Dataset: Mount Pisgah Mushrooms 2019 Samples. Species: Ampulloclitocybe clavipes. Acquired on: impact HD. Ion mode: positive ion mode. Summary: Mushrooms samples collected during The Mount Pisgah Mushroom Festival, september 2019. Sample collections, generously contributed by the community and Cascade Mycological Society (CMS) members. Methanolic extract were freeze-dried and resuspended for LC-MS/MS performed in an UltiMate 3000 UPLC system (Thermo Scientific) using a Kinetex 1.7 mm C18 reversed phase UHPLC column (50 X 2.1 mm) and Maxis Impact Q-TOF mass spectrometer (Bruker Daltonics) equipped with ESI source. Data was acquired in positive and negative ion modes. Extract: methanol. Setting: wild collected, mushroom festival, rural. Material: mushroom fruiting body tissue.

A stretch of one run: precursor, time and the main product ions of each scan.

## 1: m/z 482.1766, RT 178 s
Ion m/z	181.0871	384.1951	184.0698	185.0772	120.0535	86.0651	186.0859	136.0518	110.0433	129.0770	385.2010	183.0617	116.0443	156.0541	464.1629	199.0923	438.2362	127.0070	182.0930	328.1795	480.2799	70.0319	480.2378	168.0359	215.1224	436.2165	157.1085	187.0867	302.1391	479.2484	84.0499	153.0887	229.1348	201.1029	128.0460	440.2430
intensity	1.000	0.623	0.415	0.382	0.307	0.275	0.198	0.197	0.191	0.180	0.180	0.167	0.161	0.143	0.133	0.125	0.122	0.117	0.105	0.101	0.097	0.096	0.096	0.092	0.091	0.090	0.089	0.087	0.084	0.083	0.080	0.078	0.074	0.071	0.071	0.069

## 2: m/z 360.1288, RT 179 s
Ion m/z	168.0370	345.1043	167.0292	109.0477	231.1326	360.1284	215.1001	183.0617	346.1079	86.0652	110.0555	166.0215	169.0394	285.0811	151.0096	300.1054	170.0338	82.0333	347.1056	136.9916	216.1042	313.1436	344.0980	126.0102	134.0462	185.0777	261.1086	199.1613	156.0899	358.1678	258.0903	232.1362	120.0543	184.0670	127.0080	286.0855
intensity	1.000	0.791	0.493	0.323	0.301	0.275	0.228	0.180	0.132	0.129	0.109	0.104	0.080	0.071	0.062	0.060	0.051	0.050	0.045	0.045	0.045	0.044	0.040	0.039	0.037	0.034	0.033	0.033	0.032	0.028	0.027	0.026	0.025	0.022	0.022	0.021

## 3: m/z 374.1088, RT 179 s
Ion m/z	271.0397	330.1168	297.0206	315.0323	168.0372	272.0424	183.0627	215.1002	120.0534	215.0462	120.9850	182.0612	185.0768	263.1248	139.0251	229.1377	243.0438	86.0643	127.0067	136.9916	186.0861	70.0319	287.0352	121.0140	241.0260	110.0429	184.0691	169.0464	331.1215	273.0293	298.0227	269.0234	372.2006	213.0324	226.1161	218.0748
intensity	1.000	0.302	0.264	0.204	0.184	0.158	0.155	0.149	0.149	0.132	0.127	0.122	0.111	0.097	0.093	0.084	0.084	0.079	0.067	0.066	0.064	0.060	0.058	0.058	0.056	0.055	0.053	0.053	0.051	0.049	0.046	0.046	0.046	0.044	0.043	0.043

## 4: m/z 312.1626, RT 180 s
Ion m/z	168.0373	297.1386	136.9924	312.1670	194.0769	185.0764	127.0069	169.0425	254.1578	120.0547	109.0487	294.1691	126.0004	184.0669	183.0628	310.1637	310.1445	282.1133	266.1260	126.1017	221.0919	128.0447	298.1416	110.0426	186.0823	166.0210	170.0508	180.0879	166.0643	91.0231	136.0601	86.0644	229.0667	93.0399	194.1092	159.0686
intensity	1.000	0.534	0.481	0.479	0.207	0.188	0.174	0.171	0.155	0.143	0.141	0.102	0.101	0.095	0.094	0.087	0.083	0.079	0.073	0.073	0.073	0.070	0.068	0.067	0.066	0.065	0.060	0.059	0.058	0.054	0.054	0.053	0.053	0.052	0.051	0.050

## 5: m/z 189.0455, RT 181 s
Ion m/z	129.0076	91.0237	119.0222	147.0199	103.0252	130.0109	189.0461	128.0235	146.0357	133.0637	132.0554	68.9633	105.0045
intensity	1.000	0.157	0.116	0.113	0.077	0.071	0.064	0.062	0.056	0.046	0.037	0.035	0.023

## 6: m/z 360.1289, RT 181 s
Ion m/z	168.0369	345.1052	167.0293	109.0482	183.0620	360.1292	185.0779	215.0993	166.0211	86.0662	346.1073	169.0403	231.1312	120.0535	110.0554	285.0780	127.0080	197.0717	166.1110	186.0822	126.0054	358.1801	300.1040	242.1180	184.0658	151.0103	194.0752	221.0913	258.0923	181.1134	134.0458	347.1050	70.0321	344.0947	216.1045	170.0352
intensity	1.000	0.820	0.509	0.330	0.283	0.258	0.228	0.158	0.152	0.151	0.139	0.135	0.121	0.120	0.103	0.089	0.086	0.080	0.079	0.074	0.071	0.070	0.065	0.060	0.056	0.052	0.052	0.050	0.048	0.047	0.046	0.044	0.041	0.041	0.039	0.039

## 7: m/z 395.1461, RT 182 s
Ion m/z	182.0539	380.1221	395.1464	168.0368	167.0291	183.0572	381.1237	109.0473	347.1413	184.0509	169.0423	185.0770	382.1237	319.1449
intensity	1.000	0.328	0.257	0.208	0.196	0.118	0.077	0.062	0.059	0.048	0.048	0.029	0.027	0.023

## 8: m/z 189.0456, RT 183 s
Ion m/z	129.0077	91.0238	119.0223	147.0201	133.0626	103.0260	146.0342	132.0544	130.0111	128.0227	189.0471	118.0387	116.0235	117.0285	105.0037	68.9643	86.0650
intensity	1.000	0.165	0.108	0.102	0.101	0.095	0.081	0.071	0.061	0.050	0.049	0.048	0.025	0.024	0.021	0.021	0.021

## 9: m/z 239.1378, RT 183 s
Ion m/z	239.1379	211.1047	220.0797	197.0869	192.0456	183.0817	184.0909	110.0431	222.1417	149.0377	151.0520	179.0489	221.0836	170.0737	168.0354	237.1788	165.0321	222.1092	237.1201	194.0777	209.0898	156.0585	191.0515	155.0628	210.1031	105.0407	91.0235	121.0380	143.0498	144.0539	123.0554	178.1130	124.0127	212.1060	136.0262	177.0796
intensity	1.000	0.107	0.066	0.066	0.030	0.026	0.022	0.021	0.021	0.020	0.020	0.018	0.018	0.018	0.017	0.016	0.015	0.015	0.015	0.015	0.014	0.014	0.014	0.014	0.013	0.013	0.013	0.013	0.013	0.013	0.012	0.012	0.012	0.012	0.011	0.011

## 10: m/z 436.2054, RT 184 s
Ion m/z	161.9992	130.0236	159.0610	161.0769	272.1178	187.0953	143.0643	290.1290	361.1699	143.9867	115.9891	186.1105	169.0823	177.0113	145.0365	84.0126	129.0397	112.0111	111.0891	185.0777	289.1446	273.1194	120.0541	69.0360	163.0025	179.0267	86.9953	307.1557	362.1738	162.0789	204.1226	291.1323	343.1588	127.0079	287.1279	182.0567
intensity	1.000	0.527	0.406	0.402	0.363	0.324	0.248	0.231	0.227	0.225	0.205	0.193	0.150	0.137	0.129	0.121	0.112	0.089	0.088	0.082	0.082	0.074	0.069	0.068	0.060	0.059	0.058	0.057	0.057	0.055	0.053	0.051	0.047	0.046	0.046	0.044

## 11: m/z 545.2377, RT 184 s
Ion m/z	120.0537	175.0655	426.1591	266.1275	341.1394	293.1160	222.1102	182.0599	146.0357	282.0988	130.0391	248.0908	233.0769	136.0510	217.0784	236.0914	185.0768	267.1342	201.0825	270.0990	220.0938	86.0646	121.0570	265.0725	184.0687	165.0328	342.1443	253.1050	164.0486	183.0615	327.1243	199.1607	353.1390	265.1190	398.1622	118.0369
intensity	1.000	0.632	0.465	0.434	0.434	0.389	0.377	0.354	0.341	0.329	0.258	0.221	0.202	0.185	0.169	0.164	0.156	0.156	0.148	0.143	0.139	0.138	0.130	0.125	0.121	0.118	0.112	0.111	0.107	0.104	0.103	0.100	0.099	0.096	0.095	0.094

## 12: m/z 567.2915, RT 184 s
Ion m/z	142.0729	567.2899	243.1441	143.0758	146.0356	229.1378	261.1081	287.1372	114.0749	245.1128	244.1280	185.0764	242.1135	120.0541	341.1875	270.1054	217.1163	215.1213	184.0685	243.1175	550.2637	72.0476	86.0650	136.0496	186.0871
intensity	1.000	0.135	0.105	0.086	0.075	0.067	0.065	0.058	0.056	0.052	0.049	0.042	0.042	0.041	0.039	0.037	0.034	0.033	0.033	0.031	0.027	0.025	0.025	0.024	0.023

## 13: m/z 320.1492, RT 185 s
Ion m/z	300.1834	208.0891	120.0536	318.1719	162.0796	272.1614	166.0637	301.1872	320.1499	145.0523	185.0767	174.1029	197.0748	168.0367	184.0673	91.0231	127.0065	187.0988	230.1115	131.0237	209.0930	183.0609	186.0838	177.0800	256.1265	169.0438	302.1883	103.0257	121.0546	198.1092	125.9987	191.0859	86.0646	216.0982	118.0383	149.0720
intensity	1.000	0.731	0.592	0.266	0.256	0.229	0.220	0.213	0.183	0.160	0.137	0.105	0.096	0.086	0.084	0.082	0.082	0.077	0.073	0.071	0.071	0.068	0.068	0.067	0.066	0.065	0.064	0.063	0.059	0.056	0.055	0.053	0.050	0.048	0.047	0.046

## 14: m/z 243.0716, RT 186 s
Ion m/z	172.0653	198.0471	243.0718	216.0589	145.0518	170.0493	200.0621	199.0509	173.0671	130.0387	157.0427	103.0245	190.0782	217.0611	118.0378	171.0550	91.0245	110.0431	104.0214	197.0624	146.0544	84.0492	116.0227	201.0677	182.0505	111.0176
intensity	1.000	0.909	0.491	0.449	0.202	0.191	0.138	0.102	0.094	0.059	0.059	0.055	0.050	0.044	0.043	0.040	0.033	0.033	0.032	0.026	0.025	0.024	0.021	0.021	0.021	0.021

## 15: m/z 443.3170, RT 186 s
Ion m/z	185.1441	86.0650	213.1414	169.1113	120.0542	231.1546	183.0627	185.0772	116.0428	184.0663	197.1083	72.0468	168.0378	211.1270	70.0310	183.1294	441.1960	186.1476	159.0686	136.0500	127.0054	214.1448	259.0930	441.2421	328.2122	186.0862	269.1736	397.1666	114.0290	154.1005	173.1083	110.0434	170.0367	130.0394	169.0461	187.0695
intensity	1.000	0.579	0.562	0.371	0.371	0.338	0.322	0.322	0.242	0.224	0.218	0.195	0.188	0.181	0.174	0.167	0.154	0.140	0.138	0.134	0.131	0.124	0.124	0.117	0.113	0.110	0.108	0.105	0.104	0.086	0.085	0.084	0.077	0.077	0.076	0.073

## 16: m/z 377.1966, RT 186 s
Ion m/z	185.0778	161.0766	120.0536	159.0612	186.0825	233.1030	125.9988	215.0952	219.1322	375.1918	183.0628	127.0060	122.0005	111.0884	130.0236	184.0686	229.1372	168.0368	248.1160	261.1091	232.1200	250.1307	377.2016	143.0645	142.0074	188.0168	217.0629	229.0715	220.1342	210.1040	230.0793	171.0541	187.0812	170.0499	333.2079	69.0363
intensity	1.000	0.316	0.232	0.217	0.195	0.154	0.138	0.110	0.109	0.102	0.089	0.083	0.082	0.081	0.079	0.076	0.071	0.063	0.058	0.056	0.051	0.050	0.048	0.047	0.045	0.040	0.040	0.038	0.036	0.035	0.035	0.032	0.032	0.031	0.031	0.031

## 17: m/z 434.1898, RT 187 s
Ion m/z	159.0611	161.9995	179.0273	287.1289	127.0855	202.1070	75.9888	160.0646	233.0435	359.1547	143.9867	130.0245	99.0508	115.9890	109.0726	161.0569	184.0942	129.0401	185.0784	142.0078	84.0126	187.0340	288.1334	128.0893	97.0704	305.1409
intensity	1.000	0.250	0.229	0.218	0.165	0.143	0.094	0.092	0.078	0.069	0.059	0.058	0.055	0.049	0.048	0.045	0.040	0.040	0.037	0.036	0.036	0.029	0.027	0.022	0.021	0.021

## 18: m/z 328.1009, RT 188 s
Ion m/z	313.0757	312.0692	328.1012	298.0523	194.0768	314.0778	168.0367	185.0786	134.0441	221.0910	136.0619	284.0488	127.0061	315.0746	184.0679	183.0613	258.0296	186.0866	135.0546	299.0555	271.0394	272.0430	311.1287	94.0354	239.1001	169.0444	209.0869	284.1584	196.0343	308.2079	110.0436	240.0863	70.0317	230.0783	167.0268	120.0280
intensity	1.000	0.785	0.316	0.315	0.192	0.153	0.146	0.110	0.096	0.088	0.086	0.080	0.078	0.072	0.067	0.066	0.062	0.060	0.059	0.057	0.056	0.054	0.051	0.051	0.050	0.048	0.045	0.044	0.044	0.039	0.039	0.037	0.035	0.034	0.032	0.031

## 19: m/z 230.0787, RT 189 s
Ion m/z	168.0392	127.0063	158.0727	186.0541	110.0546	109.0476	154.0991	167.0384	141.0257	183.0602	169.0432	109.0742	82.0335	126.0022	134.0455	95.0287	124.9914	99.9911	170.0528	185.0489	128.0081	145.0398	117.0410	201.0942	137.0697	195.0481	136.9916	115.0240	184.0715	128.0455	170.0749	91.0231	215.0210	214.0452	123.9817	85.9738
intensity	1.000	0.824	0.339	0.287	0.229	0.217	0.195	0.178	0.174	0.139	0.118	0.102	0.100	0.098	0.087	0.082	0.082	0.080	0.079	0.075	0.073	0.073	0.070	0.068	0.065	0.065	0.065	0.063	0.063	0.062	0.061	0.060	0.059	0.058	0.057	0.055

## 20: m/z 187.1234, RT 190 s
Ion m/z	100.0829	187.1230	169.1112	158.0719	143.0932	126.0652	127.0064	81.0381	83.0548	130.0415	98.0657	91.0235	126.1006	143.0476	116.0206	95.0566	118.0405	105.0145	101.0868	127.0273	109.0751	105.0417	129.0053	142.0499	84.0475	167.0384	170.1164	128.0363	93.0419	128.1187	120.0556	146.0399	185.0944	115.0261	117.0299	144.0205
intensity	1.000	0.349	0.249	0.157	0.138	0.135	0.131	0.100	0.083	0.081	0.077	0.075	0.075	0.075	0.071	0.063	0.061	0.060	0.060	0.050	0.049	0.047	0.045	0.044	0.044	0.043	0.042	0.042	0.039	0.039	0.038	0.038	0.037	0.036	0.036	0.034

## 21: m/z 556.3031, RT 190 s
Ion m/z	512.3122	185.0778	186.0847	127.0062	513.3152	435.2254	514.3187	453.2379	436.2285	145.0186	417.2157	292.2263	187.0855	556.3040	230.0792	125.9976	283.0985	249.1275	454.2387	184.0695	128.0085	171.0008	451.2218
intensity	1.000	0.849	0.409	0.396	0.327	0.211	0.124	0.094	0.065	0.059	0.058	0.048	0.047	0.040	0.037	0.034	0.034	0.030	0.029	0.028	0.025	0.023	0.023

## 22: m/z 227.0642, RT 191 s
Ion m/z	167.0383	185.0503	140.0248	168.0409	186.0545	213.0471	227.0645	195.0366	141.0278
intensity	1.000	0.550	0.134	0.107	0.050	0.030	0.023	0.023	0.022

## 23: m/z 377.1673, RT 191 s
Ion m/z	185.0778	125.9983	127.0056	159.0609	186.0834	170.0521	187.0746	183.0610	184.0698	157.0437	229.0710	168.0383	331.1909	249.1060	124.9917	375.1989	302.1518	145.0187	127.0847
intensity	1.000	0.257	0.148	0.148	0.148	0.054	0.045	0.041	0.031	0.030	0.030	0.028	0.026	0.023	0.022	0.022	0.021	0.021	0.020

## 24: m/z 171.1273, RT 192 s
Ion m/z	72.0109	83.0534	89.0404	171.1263	73.0136	84.0565	129.0436
intensity	1.000	0.181	0.167	0.148	0.027	0.022	0.021

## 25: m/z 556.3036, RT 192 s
Ion m/z	512.3122	185.0777	186.0845	127.0062	513.3145	435.2255	453.2371	514.3167	145.0192	436.2280	454.2397	417.2151	187.0827	556.3051	292.2256	125.9979	283.0977	230.0781	249.1261	184.0696	128.0090	451.2215	494.3004	188.0813	86.0652	515.3190	225.1078
intensity	1.000	0.912	0.436	0.406	0.307	0.255	0.215	0.113	0.074	0.068	0.064	0.064	0.057	0.053	0.052	0.047	0.045	0.033	0.033	0.029	0.026	0.024	0.024	0.022	0.022	0.021	0.020

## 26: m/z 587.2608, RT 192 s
Ion m/z	190.0777	120.0538	191.0807	587.2599	146.0358	291.1472	162.0797	233.0754	217.0795	292.1336	290.1171	121.0577
intensity	1.000	0.202	0.116	0.075	0.056	0.054	0.049	0.031	0.030	0.023	0.022	0.021

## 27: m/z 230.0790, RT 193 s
Ion m/z	127.0066	168.0382	158.0730	183.0613	109.0464	110.0564	186.0736	143.0041	141.0235	228.0968	130.0377	99.9915	169.0406	91.0231	199.0518	201.0917	137.0699	103.0261	115.0271	142.0440	170.0766	157.0519	94.0330	95.0271	95.0560	134.0437	174.0799	149.0336	137.9999	135.0555	82.0335	184.0640	111.0155	170.0541	140.0269	131.0591
intensity	1.000	0.510	0.414	0.266	0.214	0.212	0.202	0.175	0.174	0.146	0.131	0.124	0.107	0.106	0.104	0.104	0.092	0.088	0.086	0.082	0.079	0.078	0.076	0.074	0.074	0.073	0.070	0.068	0.067	0.067	0.066	0.066	0.066	0.065	0.063	0.061

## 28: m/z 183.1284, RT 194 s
Ion m/z	72.0472	123.0649	136.9913	169.0441	91.0236	95.0539	168.0418	128.0372	95.0257	100.0458	138.0006	154.0186	73.0504	121.0479	68.9992	126.0049	140.0179	104.0297	110.0592	136.0555	115.0264	166.0481	127.0076	109.0736	107.0210
intensity	1.000	0.286	0.111	0.109	0.081	0.057	0.051	0.042	0.042	0.041	0.039	0.039	0.036	0.029	0.026	0.025	0.025	0.024	0.024	0.023	0.023	0.023	0.021	0.021	0.020

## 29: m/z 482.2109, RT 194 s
Ion m/z	249.1332	436.2753	323.1743	110.0432	137.0346	438.2891	156.0535	437.2755	267.1455	403.1446	250.1355	324.1795	480.3020	221.1370	185.0775	439.2923	421.2645	292.1791	203.1243	231.1212	184.0698	127.0064	186.0850	213.1075	95.0291	112.0588	183.0616	464.2003	418.2635	440.3046	466.2860	116.0428	440.2489	382.1854	120.0535	420.2810
intensity	1.000	0.932	0.626	0.467	0.451	0.393	0.332	0.306	0.217	0.186	0.176	0.131	0.123	0.123	0.119	0.097	0.093	0.090	0.086	0.081	0.073	0.072	0.071	0.066	0.065	0.061	0.060	0.059	0.058	0.057	0.055	0.054	0.051	0.051	0.051	0.050

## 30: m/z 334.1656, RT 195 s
Ion m/z	116.0794	256.1293	214.0798	316.1437	145.0526	302.1370	120.0542	288.1487	172.0536	158.0375	260.0878	99.0501	186.0750	290.1628	183.0627	242.1032	127.0057	131.0247	144.0785	185.0776	117.0832	168.0389	200.0632	257.1329	169.0480	103.0250	175.0781	215.0851	272.1516	317.1464	174.0687	184.0687	136.0504	270.1346	260.1594	132.0549
intensity	1.000	0.352	0.261	0.211	0.189	0.172	0.153	0.132	0.112	0.103	0.087	0.082	0.073	0.072	0.067	0.064	0.062	0.061	0.059	0.058	0.057	0.056	0.054	0.054	0.054	0.047	0.043	0.043	0.040	0.039	0.037	0.036	0.036	0.035	0.034	0.033

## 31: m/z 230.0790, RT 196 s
Ion m/z	127.0058	174.0576	168.0357	110.0532	183.0624	109.0454	82.0327	158.0371	212.0881	158.0689	169.0446	91.0245	187.0702	134.0446	151.0064	156.0574	115.0307	143.0032	141.0230	201.0932	184.0903	130.0420	173.0528	109.0725	159.0798	95.0287	171.0348	131.0414	155.0419	124.9899	136.9930	175.0596	143.0609	145.0530	167.0329	170.0336
intensity	1.000	0.609	0.345	0.216	0.187	0.165	0.154	0.152	0.122	0.105	0.101	0.096	0.091	0.089	0.085	0.085	0.080	0.077	0.074	0.071	0.068	0.065	0.063	0.062	0.061	0.059	0.058	0.056	0.055	0.055	0.054	0.054	0.052	0.052	0.051	0.049

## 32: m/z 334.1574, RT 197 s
Ion m/z	334.1536	158.0377	172.0547	316.1434	116.0794	288.1478	185.0766	186.0726	175.0774	290.1614	127.0061	318.1687	242.1001	168.0379	272.1519	130.0405	256.1301	174.0704	125.9979	183.0620	120.0530	173.0615	214.0789	317.1467	146.0339	148.0533	160.0555	289.1505	145.0543	132.0535	176.0505	187.0767	91.0227	119.0569	252.1228	244.1520
intensity	1.000	0.885	0.757	0.734	0.688	0.614	0.577	0.545	0.538	0.451	0.448	0.421	0.402	0.314	0.312	0.304	0.282	0.278	0.244	0.238	0.237	0.234	0.232	0.230	0.221	0.218	0.206	0.202	0.202	0.175	0.175	0.173	0.171	0.167	0.163	0.156

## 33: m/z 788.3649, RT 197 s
Ion m/z	542.2011	788.3651	543.2042	514.2049	544.2120	540.2053	638.3414	515.2100	682.3277	786.3736	654.3356	185.0761	639.3425	525.1722	785.3910	186.0860	683.3350	655.3435	545.2124	184.0700	411.1014	498.2113	516.2099
intensity	1.000	0.416	0.291	0.219	0.118	0.078	0.067	0.064	0.054	0.051	0.049	0.040	0.039	0.033	0.029	0.027	0.024	0.024	0.023	0.023	0.022	0.022	0.020

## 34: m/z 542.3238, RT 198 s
Ion m/z	185.0777	498.3325	499.3351	127.0062	186.0838	421.2457	500.3340	145.0189	437.2416	496.3176	403.2352	480.3203	187.0761	230.0785	125.9981	321.1515	184.0691	239.1055	422.2491	128.0087	249.1269	542.3242
intensity	1.000	0.999	0.340	0.313	0.247	0.111	0.090	0.074	0.066	0.064	0.048	0.046	0.045	0.045	0.042	0.038	0.034	0.029	0.029	0.027	0.025	0.024

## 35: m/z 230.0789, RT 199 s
Ion m/z	127.0060	168.0368	99.9916	109.0457	128.0064	158.0735	141.0241	125.9982	95.0293	228.1360	151.0072	70.0326	72.0483	91.0244	183.0717	105.0401	136.9910	124.9889	84.9955	169.0436	170.0397	175.0637	186.0843	143.0055	134.0457	110.0551	129.0024	93.0386	137.9974	128.0355	136.0598	97.0377	157.0510	187.0852	98.9460	149.1068
intensity	1.000	0.179	0.125	0.067	0.063	0.061	0.059	0.057	0.053	0.047	0.046	0.046	0.044	0.043	0.041	0.041	0.040	0.039	0.038	0.038	0.038	0.038	0.037	0.036	0.036	0.035	0.031	0.030	0.030	0.029	0.028	0.027	0.027	0.025	0.025	0.024

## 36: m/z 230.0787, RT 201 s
Ion m/z	127.0067	99.9920	168.0373	186.0856	183.0605	134.0455	128.0076	109.0470	143.0007	169.0418	170.0501	124.9912	158.0750	94.0230	67.0076	91.0246	126.0022	142.0490	171.0005	156.0558	129.0451	119.0586	110.0561	141.0453	184.0928	70.0327	128.9857	201.0930	105.0428	158.0402	174.0534
intensity	1.000	0.153	0.126	0.070	0.068	0.063	0.062	0.058	0.049	0.041	0.040	0.039	0.038	0.031	0.030	0.030	0.028	0.028	0.027	0.026	0.025	0.025	0.024	0.023	0.023	0.023	0.023	0.022	0.021	0.021	0.021

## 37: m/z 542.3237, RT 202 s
Ion m/z	498.3326	185.0779	127.0062	499.3354	186.0840	421.2461	437.2409	500.3349	496.3168	145.0188	230.0790	480.3213	403.2349	184.0697	187.0768	422.2494	249.1262	125.9983	321.1523	438.2439	497.3206	128.0093	542.3240
intensity	1.000	0.901	0.328	0.324	0.273	0.141	0.107	0.091	0.084	0.077	0.054	0.047	0.045	0.044	0.042	0.036	0.031	0.031	0.030	0.027	0.026	0.022	0.020

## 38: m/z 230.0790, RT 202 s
Ion m/z	127.0061	168.0380	99.9922	110.0557	143.0020	109.0471	128.0096	124.9891	91.0233	186.0813	183.0625	169.0479	152.9879	151.0086	129.0025	136.0618	69.0238	70.0330	129.0412	68.0135	122.0682	166.0212	147.0588	201.0929	117.0434	136.9927	93.0144	93.0395	96.9982	67.0065	155.0439	98.9441	95.0311	133.0765	143.0518	149.0703
intensity	1.000	0.199	0.172	0.067	0.061	0.057	0.056	0.054	0.051	0.049	0.048	0.047	0.046	0.044	0.041	0.040	0.036	0.034	0.033	0.032	0.030	0.029	0.028	0.028	0.027	0.027	0.026	0.026	0.025	0.024	0.024	0.024	0.023	0.023	0.023	0.023

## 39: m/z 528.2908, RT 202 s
Ion m/z	229.1268	351.2433	277.2031	269.1600	352.1440	392.1749	185.0776	352.2484	431.2134	154.9879	309.0980	369.2544	155.0825	230.1298	149.1089	186.0856	196.1132	227.1105	159.0943	526.3304	127.0064	334.1315	349.1309	151.0878	173.0963	109.0729	423.2801	474.2546	270.1661	179.1223	278.2064	184.0694	354.2570	374.1654	511.2692	198.1301
intensity	1.000	0.916	0.601	0.583	0.372	0.362	0.272	0.256	0.240	0.235	0.231	0.204	0.203	0.197	0.171	0.165	0.161	0.159	0.154	0.147	0.146	0.145	0.144	0.142	0.132	0.130	0.129	0.126	0.122	0.117	0.114	0.114	0.112	0.109	0.106	0.102

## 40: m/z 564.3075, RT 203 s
Ion m/z	477.2354	461.2419	478.2382	475.2191	564.3092	184.0542	185.0783	186.0853	462.2442	335.2080	459.2238	520.3223	562.2953	345.1977	479.2372	562.3553	365.0965	86.0650	505.2339	463.2419	120.0545	164.9860	561.3606	521.3245	230.0782	476.2221	104.0770	518.3127	127.0058	465.2314	187.0885	336.2144	561.2770	183.0596	503.2177	169.0446
intensity	1.000	0.519	0.316	0.239	0.218	0.205	0.165	0.151	0.148	0.135	0.127	0.111	0.106	0.094	0.091	0.082	0.079	0.078	0.077	0.069	0.068	0.064	0.064	0.063	0.060	0.054	0.054	0.052	0.045	0.040	0.040	0.039	0.035	0.035	0.034	0.034
